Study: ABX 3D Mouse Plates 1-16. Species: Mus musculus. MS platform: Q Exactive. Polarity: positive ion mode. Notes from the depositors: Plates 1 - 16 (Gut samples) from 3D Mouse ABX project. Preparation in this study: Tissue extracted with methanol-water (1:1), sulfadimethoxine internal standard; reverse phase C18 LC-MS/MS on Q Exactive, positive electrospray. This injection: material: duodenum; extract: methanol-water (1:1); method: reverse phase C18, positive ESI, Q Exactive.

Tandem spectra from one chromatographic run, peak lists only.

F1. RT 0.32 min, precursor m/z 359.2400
60.0561, 14; 70.0655, 78; 72.0811, 47; 84.0810, 36; 86.0966, 90; 110.0714, 14; 112.0870, 18; 115.0868, 8; 116.0707, 13; 129.1024, 38; 130.0865, 33; 147.1130, 56; 156.0769, 11; 157.1086, 12; 157.1337, 18; 158.0927, 10; 175.1193, 39; 183.1494, 12; 184.0734, 8; 185.1651, 33; 200.1395, 13; 225.1714, 20; 244.1656, 8; 260.1970, 9; 271.1764, 8; 288.2032, 11; 342.2148, 13; 359.2373, 100

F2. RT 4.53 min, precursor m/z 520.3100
84.0814, 4; 86.0967, 14; 95.0855, 4; 126.0225, 18; 133.1008, 4; 145.1011, 4; 147.1175, 4; 148.0042, 100; 159.1171, 5; 161.1331, 4; 253.1973, 4; 269.1893, 5; 345.1665, 3; 377.2437, 3; 377.2866, 10; 395.2552, 14; 395.2992, 3; 484.2515, 12

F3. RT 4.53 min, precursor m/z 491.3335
64.9116, 4; 74.0609, 4; 78.1129, 5; 78.8711, 4; 86.0967, 10; 120.0657, 5; 136.1543, 4; 428.7788, 5; 491.3353, 100

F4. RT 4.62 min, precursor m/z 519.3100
86.0966, 5; 126.0222, 4; 148.0040, 46; 161.1324, 3; 269.1926, 2; 273.1609, 2; 395.2585, 8; 441.8818, 3; 447.2930, 76; 448.2979, 7; 484.2525, 3; 502.2569, 3; 519.3152, 100

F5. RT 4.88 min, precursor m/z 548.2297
84.0808, 4; 86.0966, 16; 140.0684, 70; 202.2434, 4; 242.1634, 4; 407.1717, 6; 425.1776, 18; 443.1885, 20; 461.1992, 100; 462.2035, 15; 463.1971, 6; 474.7080, 5; 479.2070, 6

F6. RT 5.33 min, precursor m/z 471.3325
80.9486, 6; 85.0286, 10; 105.0705, 6; 115.0367, 23; 121.1010, 7; 131.0346, 6; 271.0986, 6; 379.2799, 8; 447.2427, 8; 471.3300, 100

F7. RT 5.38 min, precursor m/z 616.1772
84.0446, 2; 84.0807, 2; 86.0966, 5; 299.1387, 13; 498.1501, 10; 557.1643, 51; 558.1639, 9; 616.1779, 100

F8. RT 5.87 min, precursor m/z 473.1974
56.9652, 1; 136.9309, 4; 154.9419, 18; 172.9525, 37; 190.9629, 13; 192.9577, 3; 210.9682, 20; 228.9788, 26; 246.9895, 4; 319.1946, 32; 320.1988, 2; 337.2052, 35; 338.2075, 2; 360.2221, 2; 399.1608, 4; 413.1780, 2; 417.1728, 2; 455.1873, 27; 456.1901, 2; 473.1983, 100

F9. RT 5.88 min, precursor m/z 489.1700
107.0857, 4; 188.9248, 20; 208.9310, 7; 226.9405, 45; 244.9517, 5; 333.1516, 10; 335.1671, 64; 350.7592, 5; 381.9371, 5; 415.1325, 27; 471.1596, 100; 477.8106, 5

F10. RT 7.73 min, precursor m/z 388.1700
120.1533, 9; 123.0918, 7; 142.9802, 12; 144.9966, 10; 156.9956, 15; 168.9954, 12; 171.0112, 15; 172.9910, 16; 176.9861, 48; 187.0059, 15; 188.9853, 15; 191.0016, 100; 192.9971, 12; 197.0269, 8; 199.0066, 8; 205.0155, 8; 207.0124, 12; 211.0077, 13; 213.0222, 26; 214.0210, 9; 217.0161, 13; 219.0485, 10; 225.0235, 11; 231.0508, 7; 237.0240, 8; 253.0540, 9; 254.0982, 8; 388.1656, 35

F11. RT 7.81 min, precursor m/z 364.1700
132.9959, 56; 142.9803, 52; 144.9958, 33; 156.9957, 47; 159.0116, 48; 168.9954, 29; 171.0113, 49; 173.0271, 25; 176.9856, 61; 183.0115, 27; 184.9909, 22; 185.0266, 35; 187.0064, 56; 191.0011, 100; 193.0326, 23; 197.0274, 21; 201.0222, 28; 203.0016, 37; 205.0168, 43; 213.0219, 44; 225.0221, 60; 227.0376, 43; 231.0327, 86; 243.0327, 21; 251.0380, 21; 265.0519, 26; 267.0689, 23; 364.1652, 40

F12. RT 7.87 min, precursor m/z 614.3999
55.9349, 10; 72.9374, 3; 90.9478, 7; 151.9771, 6; 165.9715, 8; 255.0682, 7; 256.0745, 3; 275.0725, 13; 277.0894, 14; 278.0957, 17; 291.1028, 3; 295.0990, 7; 332.1440, 15; 334.1593, 100; 335.1637, 12

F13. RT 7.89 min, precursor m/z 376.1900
81.0697, 3; 90.9476, 3; 123.0441, 4; 238.0646, 3; 264.0825, 3; 332.1438, 4; 333.1514, 15; 334.1621, 21; 335.1670, 100; 336.1702, 12

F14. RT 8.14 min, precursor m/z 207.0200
115.9642, 100; 116.9722, 6; 133.9748, 39; 156.9908, 6; 165.9911, 6; 184.0018, 10

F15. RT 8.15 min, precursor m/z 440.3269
75.9027, 4; 75.9699, 4; 127.9733, 5; 155.8615, 5; 158.0340, 18; 305.2812, 7; 331.9520, 5; 440.3276, 100

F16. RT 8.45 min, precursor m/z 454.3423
172.0487, 11; 176.0155, 7; 413.2664, 10; 416.1124, 8; 454.3426, 100

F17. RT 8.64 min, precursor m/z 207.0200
115.9642, 100; 116.9722, 6; 133.9748, 41; 156.9908, 6; 165.9912, 7; 184.0017, 11

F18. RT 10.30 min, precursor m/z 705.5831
59.0497, 12; 347.2819, 6; 467.8190, 6; 626.5629, 6; 663.9151, 7; 705.5833, 100
